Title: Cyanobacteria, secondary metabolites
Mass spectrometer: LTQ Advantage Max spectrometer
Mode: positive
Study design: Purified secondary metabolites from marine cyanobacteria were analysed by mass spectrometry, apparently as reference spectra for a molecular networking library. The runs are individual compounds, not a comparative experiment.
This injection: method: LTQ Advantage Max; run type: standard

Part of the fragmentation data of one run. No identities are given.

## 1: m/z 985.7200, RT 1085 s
690.5600:15 691.5756:11 724.3699:22 769.3486:14 857.6476:36 858.5841:47 863.4137:20 884.5569:100 885.5447:46 923.6097:74 924.5897:52 941.5828:54 942.6968:35 956.7032:33 957.6775:37 958.7767:11 967.5198:62 968.5437:32

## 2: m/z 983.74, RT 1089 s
531.4526:7 616.4636:10 617.4830:6 689.5411:31 690.5383:16 742.9969:6 743.6099:25 744.6046:16 772.5822:7 774.5530:6 802.5446:9 828.5702:5 856.5686:100 857.6147:66 939.7163:8 940.7290:8 955.6580:72 956.7025:57

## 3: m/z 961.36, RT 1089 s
313.1027:7 386.2617:30 426.1720:4 440.2152:9 545.3859:4 553.2008:100 554.2018:3 598.1304:3 649.3527:12 671.5295:5 759.3257:4 760.4530:5 794.3103:75 835.2946:3 925.2250:3 933.5804:8 943.0853:5 944.9240:3

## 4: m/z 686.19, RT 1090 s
342.2869:4 471.1330:4 489.1185:15 513.0555:7 515.2204:3 525.1069:26 526.0895:8 527.0552:7 541.0368:4 559.0949:100 560.1447:25 561.1982:24 586.1234:25 587.1909:8 588.1168:15 639.1853:6 667.4089:3 668.2951:24

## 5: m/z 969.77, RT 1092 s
449.4348:4 562.5179:8 675.4119:6 689.5825:5 729.4258:21 730.5447:9 742.7018:5 760.4024:4 770.5062:46 771.5641:12 814.3926:7 842.5592:100 843.6969:58 855.9017:5 925.6918:9 926.5529:5 941.5948:81 942.6995:62

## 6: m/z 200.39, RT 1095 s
68.8913:3 70.9888:6 72.0036:3 73.9816:15 82.9748:4 85.1123:2 86.0596:2 87.9050:100 95.0114:3 96.9362:5 100.0586:6 101.9534:83 109.0376:3 115.9854:34 130.1140:12 144.0664:6 158.1734:4 163.0967:3

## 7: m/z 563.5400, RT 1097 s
198.2302:1 207.9953:2 236.0573:18 237.1225:1 238.1858:2 258.0680:4 267.0650:4 274.1486:7 289.0621:29 290.1338:3 372.2136:6 373.1863:2 404.1955:7 462.3020:1 505.1816:10 506.2343:3 527.3093:100 528.4762:27

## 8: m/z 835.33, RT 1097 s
275.0594:2 296.1335:8 314.1730:4 371.9319:2 427.1851:3 472.1546:3 497.3502:5 499.1926:76 561.2303:100 570.2880:6 606.5242:2 624.4057:34 625.5361:10 738.0920:2 746.5081:3 798.2480:3 807.4624:2 817.4905:2

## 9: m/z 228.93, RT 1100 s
87.9946:7 100.0385:4 105.0196:18 108.0655:9 141.0424:5 143.0132:5 144.1263:5 151.0094:100 161.0213:12 169.0664:15 174.8503:5 193.1511:9 195.0986:8 198.1290:5 201.1451:18 203.0462:4 205.8489:5 211.0990:51

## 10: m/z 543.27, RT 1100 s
204.1214:2 410.1412:8 440.4930:1 442.2111:100 505.2569:2 511.2080:21 524.7391:1 525.4390:1

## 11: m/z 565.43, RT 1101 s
236.0393:18 236.9931:3 238.1729:3 258.0170:3 267.2075:3 274.0361:8 289.1218:31 290.1200:6 372.2267:6 404.1577:6 405.2991:3 505.2910:6 506.3868:4 527.3705:100 528.3698:21 529.3484:20 530.4351:3 547.2102:3

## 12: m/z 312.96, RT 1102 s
90.9876:10 149.0521:23 170.9110:7 179.1723:7 203.0042:5 204.8689:100 217.0292:7 221.2826:8 227.1570:11 235.2533:4 252.8664:4 263.2054:16 275.2613:4 280.8902:33 285.0380:8 295.2712:5 296.1985:4 297.1973:4

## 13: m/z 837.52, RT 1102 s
274.9315:3 296.1428:7 297.1729:3 314.2562:3 497.4350:3 498.7025:14 499.3286:31 500.2537:56 501.1974:9 561.3126:48 562.2930:100 563.3619:19 571.1967:4 607.3679:3 624.4199:22 625.4265:64 626.4281:13 747.2136:3

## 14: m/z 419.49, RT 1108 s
127.0014:2 141.0602:2 141.9408:2 155.0505:6 171.1137:13 199.1915:2 199.9251:1 293.1406:100 294.2816:13 333.1644:7 334.2081:3 347.2260:5 348.1708:3 359.2977:1 361.7027:2 387.3861:1 401.4513:1

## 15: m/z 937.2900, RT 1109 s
827.4119:2 828.3909:2 862.2858:1 863.2797:4 864.3552:4 865.3574:2 866.3204:1 898.2850:15 899.3251:43 900.3229:100 901.3309:97 902.2743:54

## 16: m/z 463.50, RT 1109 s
154.9157:1 169.0168:1 185.8259:6 199.1516:21 200.2017:2 215.1323:13 243.1988:6 251.0671:1 337.1788:100 338.1863:17 377.2567:35 378.2515:8 391.2195:6 392.3492:2 405.2602:2 445.3148:2

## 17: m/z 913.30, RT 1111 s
312.0671:17 313.1464:3 314.0681:10 347.0934:10 348.1560:2 348.9786:6 485.1675:2 564.1982:4 565.1859:2 566.0398:2 600.0862:100 601.1213:43 602.1121:85 657.6428:1 658.6964:2 659.7609:3 877.4344:6 878.4938:1

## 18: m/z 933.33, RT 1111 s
709.4926:2 718.5045:1 825.3014:3 832.6487:3 833.5813:14 834.5851:4 848.4410:1 861.3302:4 862.3862:3 897.3352:100 898.2712:65

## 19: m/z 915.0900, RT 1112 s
312.1072:12 313.2650:5 314.0973:16 316.1463:3 347.1235:5 348.2301:3 349.0989:9 350.1802:2 564.1187:3 566.1719:4 600.1973:39 601.1216:58 602.1368:100 603.1398:52 604.1723:30 660.6377:4 661.7010:3 878.6927:3

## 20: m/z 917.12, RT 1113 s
312.0921:5 313.9636:18 315.0420:5 316.0464:12 349.0475:8 350.0773:4 351.1008:5 567.2418:3 600.1710:14 601.3427:45 602.1753:66 603.1487:100 604.1305:63 605.1372:34 606.2234:9 639.4508:3 661.7440:3 880.6062:3

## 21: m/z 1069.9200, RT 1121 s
588.4049:26 589.4061:40 590.5421:18 672.4873:11 703.4780:52 704.4773:100 705.4510:52 890.6393:19 891.5917:22 952.4896:8 953.5734:55 954.5978:51 955.5358:11 994.6178:8 995.6487:9 1036.7067:55 1037.6587:55 1038.7809:12

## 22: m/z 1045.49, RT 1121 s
326.1017:2 407.1248:2 439.2186:4 491.9732:1 605.4346:2 607.2864:9 676.3706:3 690.1479:2 720.3392:24 773.6635:2 816.8931:11 817.4949:100 844.3356:2 932.4225:4 1001.5751:5 1012.5724:2 1013.4259:36 1026.7378:2

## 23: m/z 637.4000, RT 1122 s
325.2102:3 353.0443:2 371.2472:2 409.3117:1 465.1197:16 493.0305:26 511.1246:100 512.2074:2 591.1714:7 601.2227:1 619.0907:4

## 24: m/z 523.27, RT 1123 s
195.1218:6 197.0987:8 213.0019:5 277.3336:5 294.1030:10 295.0334:7 307.1702:10 326.0841:100 353.2883:33 402.2315:8 408.3309:5 443.5070:6 450.6863:8 466.5029:4 467.1434:6 487.2831:7 491.3034:5 505.3434:6

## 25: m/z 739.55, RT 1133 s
515.1777:3 518.4982:1 529.4567:4 530.5416:1 612.4709:55 613.5209:16 626.4187:100 627.3833:33 701.2661:8 702.3285:5 703.3313:4 704.1965:1 720.9237:1

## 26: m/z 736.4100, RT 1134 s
625.4305:1 672.0103:4 672.6430:7 673.6636:2 698.2955:60 699.2831:85 700.2775:100 701.2795:42

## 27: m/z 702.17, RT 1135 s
349.2866:28 434.1830:11 463.7116:10 465.3770:11 473.3329:17 474.3635:100 475.2971:11 487.3195:17 505.2632:31 565.6249:11 590.5590:14 654.4520:28 656.8065:16 664.2111:11 665.3969:26 681.4200:10 683.2684:27 684.2441:51

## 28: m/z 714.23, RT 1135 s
222.0684:2 233.9756:3 267.9905:36 269.0864:8 270.0769:5 294.0289:1 324.9921:100 326.0379:28 327.0569:18 599.1909:1 600.4410:3 608.1394:1 666.8362:1 676.2163:2 677.2168:1 678.1711:2 695.2734:1 696.2758:1

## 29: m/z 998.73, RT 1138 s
546.3328:9 689.4625:9 703.6247:14 704.6915:17 705.5806:9 757.4795:19 758.5399:29 759.7883:8 775.5662:12 817.7551:9 843.4904:11 870.7704:59 871.6519:100 872.5844:50 954.7815:13 969.7595:32 970.7521:95 971.7507:34

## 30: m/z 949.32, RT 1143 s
839.3435:2 840.2737:1 841.2668:2 875.3717:2 876.3270:2 877.3339:4 878.2976:2 911.3073:23 912.7719:48 913.3986:100 914.3865:67
